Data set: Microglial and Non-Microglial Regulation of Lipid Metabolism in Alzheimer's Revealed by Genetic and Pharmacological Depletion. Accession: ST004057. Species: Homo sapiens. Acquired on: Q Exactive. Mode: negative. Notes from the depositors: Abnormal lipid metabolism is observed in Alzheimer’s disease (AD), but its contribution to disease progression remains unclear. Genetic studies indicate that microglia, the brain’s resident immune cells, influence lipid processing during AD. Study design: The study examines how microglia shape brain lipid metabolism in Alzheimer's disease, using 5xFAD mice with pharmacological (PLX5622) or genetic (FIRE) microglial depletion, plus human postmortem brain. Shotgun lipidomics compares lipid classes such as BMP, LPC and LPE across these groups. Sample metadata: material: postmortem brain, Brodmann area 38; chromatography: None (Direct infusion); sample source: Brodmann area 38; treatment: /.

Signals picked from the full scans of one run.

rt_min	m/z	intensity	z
3.18	745.514	5.4e4	-
3.18	929.540	3.0e4	-
3.18	767.480	2.8e4	-
3.19	615.253	9.8e4	-
3.19	853.838	4.4e4	-
3.21	723.490	7.6e4	-
3.21	760.541	6.4e4	-
3.21	863.602	4.0e4	-
3.22	572.303	1.2e5	-
3.22	879.493	7.6e4	-
3.22	844.534	5.4e4	-
3.22	974.779	5.1e4	-
3.22	827.511	5.1e4	-
3.23	996.555	7.4e4	-
3.23	732.475	4.8e4	-
3.24	616.358	1.4e5	-
3.24	889.553	1.3e5	-
3.24	618.875	1.2e5	2
3.24	846.541	1.1e5	-
3.24	834.265	1.0e5	2
3.24	822.573	9.9e4	-
3.24	607.883	9.0e4	-
3.24	728.553	8.7e4	-
3.24	891.597	7.8e4	-
3.24	591.350	5.8e4	-
3.24	746.464	5.1e4	-
3.24	973.829	4.9e4	-
3.24	885.585	1.5e5	-
3.24	604.358	1.4e5	-
3.24	834.575	1.3e5	-
3.24	764.003	1.2e5	-
3.24	838.585	1.1e5	-
3.24	844.555	1.1e5	-
3.24	581.868	9.6e4	-
3.24	955.555	7.6e4	-
3.24	724.444	6.1e4	-
3.24	731.989	5.7e4	-
3.25	583.467	7.8e4	-
3.25	970.930	6.1e4	-
3.25	724.426	5.9e4	-
3.25	674.478	5.4e4	-
3.26	773.546	9.4e4	-
3.26	591.760	5.2e4	-
3.27	865.605	5.9e4	-
3.27	856.599	5.4e4	-
3.27	596.385	5.4e4	-
3.27	719.485	3.6e4	-
3.29	731.484	3.2e4	-
3.30	582.374	1.2e5	-
3.30	701.989	1.1e5	-
3.30	659.544	1.0e5	-
3.30	879.493	6.3e4	-
3.30	960.927	5.9e4	-
3.32	566.517	5.2e4	-
3.32	830.586	5.0e4	-
3.32	872.630	4.9e4	-
3.33	730.496	7.4e4	-
3.34	759.512	8.9e4	-
3.34	756.511	8.8e4	-
3.34	651.401	8.2e4	-
3.34	847.636	7.0e4	-
3.34	748.494	6.1e4	-
3.34	810.938	5.9e4	-
3.34	896.557	5.4e4	-
3.34	678.621	4.0e4	-
3.35	901.619	1.4e5	-
3.35	790.495	1.4e5	-
3.35	736.434	1.4e5	-
3.35	701.488	1.4e5	-
3.35	892.636	1.3e5	-
3.35	856.501	1.3e5	-
3.35	559.467	1.2e5	-
3.35	616.358	1.1e5	2
3.35	973.775	1.0e5	-
3.35	678.467	9.2e4	-
3.35	799.530	8.2e4	-
3.35	803.536	8.0e4	-
3.35	840.525	5.1e4	-
3.36	709.958	1.4e5	-
3.36	823.560	1.3e5	-
3.36	572.303	1.3e5	-
3.36	564.274	1.2e5	-
3.36	906.513	1.0e5	-
3.36	572.476	9.7e4	-
3.36	977.540	7.8e4	-
3.36	778.535	7.5e4	-
3.36	845.639	7.4e4	-
3.36	588.501	6.8e4	-
3.36	891.595	6.5e4	-
3.36	724.444	4.5e4	-
3.37	592.860	1.4e5	-
3.37	760.941	1.3e5	-
3.37	827.513	9.2e4	-
3.37	615.253	9.2e4	-
3.37	870.938	7.9e4	-
3.37	892.923	6.7e4	-
3.37	853.838	4.8e4	-
3.38	746.527	6.1e4	-
3.38	807.566	5.3e4	-
3.39	992.916	8.6e4	-
3.39	621.416	7.0e4	-
3.39	991.519	3.2e4	-
3.40	816.525	1.3e5	-
3.40	822.573	1.2e5	-
3.40	743.481	1.1e5	-
3.40	847.544	8.5e4	-
3.40	558.278	6.3e4	-
3.41	917.531	9.9e4	-
3.41	828.569	8.7e4	-
3.41	835.170	7.6e4	-
3.41	772.479	6.6e4	-
3.42	587.366	1.5e5	-
3.42	684.581	1.2e5	-
3.42	844.534	1.2e5	-
3.42	766.509	1.1e5	-
3.42	792.523	9.9e4	-
3.42	916.609	8.2e4	-
3.42	591.760	7.7e4	-
3.43	974.823	1.2e5	-
3.43	674.479	9.1e4	-
3.43	709.457	8.7e4	-
3.43	761.545	8.4e4	-
3.43	869.602	7.0e4	-
3.43	865.605	6.5e4	-
3.45	778.529	9.3e4	1
3.45	876.929	8.3e4	-
3.45	792.931	7.1e4	-
3.45	844.512	5.6e4	-
3.45	591.350	4.8e4	-
3.46	908.529	1.3e5	-
3.46	744.511	1.2e5	-
3.46	583.467	1.1e5	-
3.46	834.784	1.0e5	-
3.47	795.566	1.5e5	-
3.47	744.548	1.5e5	-
3.47	743.480	1.4e5	-
3.47	700.980	1.4e5	-
3.47	824.570	1.4e5	-
3.47	764.515	1.3e5	-
3.47	844.555	1.3e5	1
3.47	773.988	1.3e5	-
3.47	843.530	1.2e5	-
3.47	616.860	1.2e5	-
3.47	715.500	1.1e5	-
3.47	665.434	1.1e5	-
3.47	942.799	1.1e5	-
3.47	777.556	1.1e5	-
3.47	602.514	1.0e5	-
3.47	651.401	1.0e5	-
3.47	601.491	1.0e5	-
3.47	833.874	1.0e5	-
3.47	955.556	9.8e4	-
3.47	845.602	9.4e4	-
3.47	909.628	9.3e4	-
3.47	566.517	8.9e4	-
3.47	564.274	8.6e4	-
3.47	876.580	8.0e4	-
3.47	845.639	7.9e4	-
3.47	752.842	7.7e4	-
3.47	872.629	7.4e4	-
3.47	560.470	7.3e4	-
3.47	840.524	7.0e4	-
3.47	665.225	6.6e4	-
3.48	818.498	1.2e5	-
3.48	581.868	1.0e5	-
3.49	862.601	1.4e5	-
3.49	596.466	1.4e5	-
3.49	921.842	1.3e5	-
3.49	746.504	1.3e5	-
3.49	682.440	1.1e5	-
3.49	720.852	1.1e5	-
3.49	919.665	1.1e5	-
3.49	996.554	1.0e5	-
3.49	802.509	1.0e5	-
3.49	619.378	7.6e4	-
3.49	860.584	7.1e4	-
3.49	787.848	6.6e4	-
3.49	766.564	6.3e4	-
3.50	572.303	1.4e5	-
3.50	880.601	8.5e4	-
3.52	701.989	9.2e4	-
3.52	778.534	5.4e4	-
3.53	722.508	1.0e5	-
3.53	729.009	8.8e4	-
3.53	730.479	6.0e4	-
3.53	716.517	5.6e4	-
3.53	797.510	4.1e4	-
3.54	749.525	1.3e5	-
3.54	834.775	1.1e5	-
3.54	753.010	1.1e5	-
3.54	688.477	1.1e5	-
3.54	772.479	9.6e4	-
3.54	709.958	6.6e4	-
3.54	770.946	6.0e4	-
3.55	802.532	1.4e5	-
3.55	862.646	1.2e5	1
3.55	973.774	1.0e5	-
3.55	835.170	9.7e4	-
3.55	718.981	8.9e4	-
3.55	871.618	8.6e4	-
